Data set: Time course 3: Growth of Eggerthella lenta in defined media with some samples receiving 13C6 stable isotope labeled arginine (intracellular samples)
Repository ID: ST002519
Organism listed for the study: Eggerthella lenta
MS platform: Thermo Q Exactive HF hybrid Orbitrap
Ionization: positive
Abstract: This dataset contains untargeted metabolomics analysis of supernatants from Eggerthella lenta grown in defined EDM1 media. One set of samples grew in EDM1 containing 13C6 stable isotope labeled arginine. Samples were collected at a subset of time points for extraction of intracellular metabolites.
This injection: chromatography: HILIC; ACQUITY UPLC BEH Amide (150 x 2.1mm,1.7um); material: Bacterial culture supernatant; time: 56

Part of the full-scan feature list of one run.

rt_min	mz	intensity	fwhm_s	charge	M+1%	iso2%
5.80	149.0235	3.9e4	23	-	-	-
5.81	162.1127	5.6e5	6	1	8	-
5.81	60.0640	3.0e5	7	-	-	-
5.81	150.0585	1.6e5	12	-	-	-
5.81	130.1592	1.2e5	39	-	-	-
5.81	152.0708	1.0e5	3	-	-	-
5.81	198.1961	9.0e4	41	-	-	-
5.81	141.9653	7.9e4	14	-	-	-
5.81	118.0693	5.5e4	5	-	-	-
5.81	213.9673	4.4e4	22	-	-	-
5.81	134.0601	4.4e4	3	-	-	-
5.81	534.3129	3.9e4	5	-	-	-
5.82	61.0399	2.4e5	4	-	-	-
5.82	78.0423	5.1e4	4	-	-	-
5.82	324.1843	4.4e4	40	-	-	-
5.82	490.2862	3.9e4	4	-	-	-
5.83	70.0653	3.7e5	5	-	-	-
5.83	214.1472	3.2e5	12	-	-	-
5.83	209.9459	4.9e4	46	-	-	-
5.83	241.2281	4.0e4	8	-	-	-
5.84	371.3160	6.4e4	4	-	-	-
5.84	188.1288	5.9e4	9	-	-	-
5.84	300.2021	3.9e4	10	-	-	-
5.85	446.2603	6.3e4	5	-	-	-
5.85	182.1538	4.4e4	6	-	-	-
5.85	195.9936	4.2e4	8	-	-	-
5.86	214.0335	3.2e5	5	-	-	-
5.86	73.0762	2.0e5	7	-	-	-
5.86	402.2339	9.4e4	6	1	25	-
5.86	196.1836	8.1e4	15	-	-	-
5.86	258.1271	7.9e4	55	-	-	-
5.86	196.1521	6.9e4	8	-	-	-
5.86	78.0422	5.5e4	10	-	-	-
5.86	106.0500	5.2e4	20	-	-	-
5.86	214.2117	4.6e4	10	-	-	-
5.87	102.1278	2.8e5	58	-	-	-
5.87	214.1507	1.7e5	3	-	-	-
5.87	358.2076	1.6e5	6	1	17	-
5.87	197.1676	1.1e5	26	-	-	-
5.87	197.1687	9.4e4	6	-	-	-
5.87	222.1490	9.0e4	5	-	-	-
5.87	196.1880	8.3e4	3	-	-	-
5.88	214.1376	5.0e4	9	-	-	-
5.88	213.9741	4.7e4	23	-	-	-
5.89	235.1188	6.2e4	3	-	-	-
5.89	214.3118	3.9e4	3	-	-	-
5.91	60.0446	4.8e5	11	-	-	-
5.91	60.0558	2.9e5	4	-	-	-
5.91	61.0399	2.4e5	4	-	-	-
5.91	186.1128	1.6e5	4	-	-	-
5.92	214.0293	2.2e5	3	-	-	-
5.92	214.0670	1.7e5	5	-	-	-
5.92	214.1262	6.1e4	2	-	-	-
5.92	158.0193	5.0e4	4	-	-	-
5.93	70.0652	3.4e5	3	-	-	-
5.93	314.1811	1.6e5	6	-	-	-
5.94	214.0557	7.4e4	6	-	-	-
5.95	154.1088	1.1e5	4	-	-	-
5.96	98.5121	2.9e5	7	-	-	-
5.96	172.1195	1.6e5	3	-	-	-
5.97	214.0327	3.2e5	15	-	-	-
5.97	141.9655	5.5e4	18	-	-	-
5.99	214.0740	5.9e5	36	1	7	-
5.99	70.0652	3.8e5	2	-	-	-
5.99	196.1560	1.1e5	23	-	-	-
5.99	214.0564	8.7e4	6	-	-	-
5.99	200.0744	4.7e4	8	-	-	-
5.99	226.0902	1.8e5	4	-	-	-
5.99	118.0677	7.7e4	11	-	-	-
6.01	214.1265	8.7e4	4	-	-	-
6.01	355.8768	5.6e4	36	-	-	-
6.01	214.3125	4.3e4	9	-	-	-
6.01	213.2076	1.2e5	12	-	-	-
6.01	214.9773	1.1e5	12	-	-	-
6.01	231.1030	6.1e4	8	-	-	-
6.03	60.0446	3.9e5	5	-	-	-
6.03	70.0652	3.3e5	3	1	6	-
6.03	240.2069	6.0e4	33	-	-	-
6.05	73.0761	1.8e5	8	-	-	-
6.05	215.1033	1.1e5	20	-	-	-
6.05	265.1774	1.0e5	31	-	-	-
6.05	273.2070	5.8e4	4	-	-	-
6.05	218.0912	5.0e4	60	-	-	-
6.05	343.2122	5.0e4	27	-	-	-
6.05	193.9298	4.0e4	11	-	-	-
6.06	196.1805	2.2e5	56	-	-	-
6.06	90.0915	1.8e5	5	-	-	-
6.06	125.0711	1.3e5	37	-	-	-
6.06	215.1051	1.3e5	21	-	-	-
6.06	158.0348	5.6e4	12	-	-	-
6.06	133.9270	3.9e4	11	-	-	-
6.07	60.0446	3.4e5	3	-	-	-
6.07	60.0639	3.2e5	11	-	-	-
6.07	214.1488	2.7e5	6	-	-	-
6.07	196.2222	5.7e4	11	-	-	-
6.08	215.1088	5.2e4	12	-	-	-
6.08	218.0844	4.4e4	43	-	-	-
6.09	214.0497	6.7e4	13	-	-	-
6.09	254.2234	5.6e4	35	-	-	-
6.10	214.0568	6.0e4	8	-	-	-
6.10	194.1387	4.7e4	39	-	-	-
6.11	106.0499	4.8e4	6	-	-	-
6.11	215.1517	4.0e4	8	-	-	-
6.11	132.0657	4.0e4	35	-	-	-
6.12	60.0446	3.4e5	11	-	-	-
6.12	214.9714	1.6e5	10	-	-	-
6.13	362.7595	1.9e5	4	2	31	-
6.13	74.0986	1.6e5	4	-	-	-
6.13	242.1755	9.9e4	4	-	-	-
6.13	197.1675	9.2e4	7	-	-	-
6.13	118.0698	4.2e4	15	-	-	-
6.14	60.0569	2.8e5	4	-	-	-
6.14	214.1156	2.1e5	3	-	-	-
6.14	214.0285	2.0e5	4	-	-	-
6.14	214.0602	1.6e5	5	-	-	-
6.14	336.5688	5.3e4	2	-	-	-
6.14	182.1656	4.6e4	11	-	-	-
6.15	384.7726	5.4e5	4	2	41	-
6.15	88.0758	2.5e5	12	1	9	-
6.15	256.8511	1.8e5	4	3	44	-
6.15	152.0475	8.6e4	68	-	-	-
6.15	260.1511	6.5e4	83	-	-	-
6.16	214.0705	3.6e5	14	1	8	-
6.16	120.1017	3.3e5	3	-	-	-
6.16	214.1122	2.2e5	10	-	-	-
6.16	214.0637	1.4e5	12	-	-	-
6.16	351.2438	1.3e5	4	3	88	-
6.16	196.1836	8.4e4	27	-	-	-
6.16	196.1522	7.4e4	23	-	-	-
6.16	140.0899	6.8e4	4	-	-	-
6.16	504.3489	4.0e4	2	-	-	-
6.17	98.0714	3.8e5	4	-	-	-
6.17	70.0653	2.9e5	10	-	-	-
6.17	73.0761	1.8e5	9	-	-	-
6.17	117.0790	1.1e5	3	-	-	-
6.17	253.1660	9.3e4	3	-	-	-
6.18	526.3623	8.8e4	4	2	68	-
6.18	171.1128	4.3e4	6	-	-	-
6.18	168.9198	3.9e4	38	-	-	-
6.19	197.1680	9.2e4	13	-	-	-
6.19	133.0319	5.0e4	43	-	-	-
6.19	158.0192	5.0e4	8	-	-	-
6.19	239.1495	4.3e4	5	-	-	-
6.20	61.0529	3.2e5	3	-	-	-
6.20	214.0357	1.8e5	6	-	-	-
6.20	214.0441	7.0e4	7	-	-	-
6.20	196.2193	6.7e4	32	-	-	-
6.20	360.2016	4.7e4	4	-	-	-
6.21	196.1530	4.9e4	4	-	-	-
6.22	199.1571	3.2e5	2	-	-	-
6.22	214.1458	3.0e5	7	1	12	-
6.22	485.3590	9.2e4	4	1	35	-
6.22	78.0423	5.0e4	4	-	-	-
6.23	72.9372	9.3e4	16	-	-	-
6.23	213.9751	4.5e4	23	-	-	-
6.24	214.1156	1.5e5	8	-	-	-
6.24	214.1396	5.0e4	9	-	-	-
6.25	90.0551	4.8e5	106	-	-	-
6.25	207.1128	1.1e5	4	-	-	-
6.25	214.1277	7.4e4	6	-	-	-
6.25	214.0535	6.2e4	3	-	-	-
6.26	214.1188	1.0e5	9	-	-	-
6.26	106.0499	4.6e4	9	-	-	-
6.27	214.9775	7.9e4	14	-	-	-
6.27	221.0927	4.4e4	4	-	-	-
6.27	213.9702	4.0e4	4	-	-	-
6.28	196.1181	5.4e4	6	-	-	-
6.29	95.0492	2.1e5	92	-	-	-
6.29	214.0638	1.3e5	19	-	-	-
6.29	105.9539	7.0e4	18	-	-	-
6.29	200.0744	5.2e4	23	-	-	-
6.29	297.1814	3.9e4	3	-	-	-
6.30	196.1867	6.2e4	19	-	-	-
6.30	214.0497	5.6e4	13	-	-	-
6.31	76.0758	2.6e5	4	-	-	-
6.31	214.1500	2.1e5	9	-	-	-
6.31	158.0242	1.2e5	8	-	-	-
6.31	197.1678	9.6e4	17	-	-	-
6.32	214.0276	9.2e4	6	-	-	-
6.32	118.0677	5.6e4	4	-	-	-
6.33	196.1509	6.2e4	11	-	-	-
6.34	214.1329	5.6e4	23	-	-	-
6.35	70.0653	2.8e5	3	-	-	-
6.35	198.1769	2.6e5	22	-	-	-
6.35	215.1045	9.4e4	7	-	-	-
6.35	136.0970	6.1e4	6	-	-	-
6.35	159.0267	5.3e4	25	-	-	-
6.37	73.0761	2.1e5	8	-	-	-
6.37	270.1551	1.6e5	5	-	-	-
6.37	105.0448	1.6e5	28	-	-	-
6.37	253.1280	1.2e5	5	-	-	-
6.37	214.0556	8.7e4	9	-	-	-
6.37	146.1178	7.6e4	4	-	-	-
6.37	158.0195	4.9e4	6	-	-	-
6.37	298.1863	4.9e4	5	-	-	-
6.37	106.0499	4.8e4	5	-	-	-
6.38	214.0434	4.3e4	8	-	-	-
6.39	173.1285	2.0e5	4	-	-	-
6.39	86.0601	1.5e5	27	-	-	-
6.39	78.0421	4.2e4	3	-	-	-
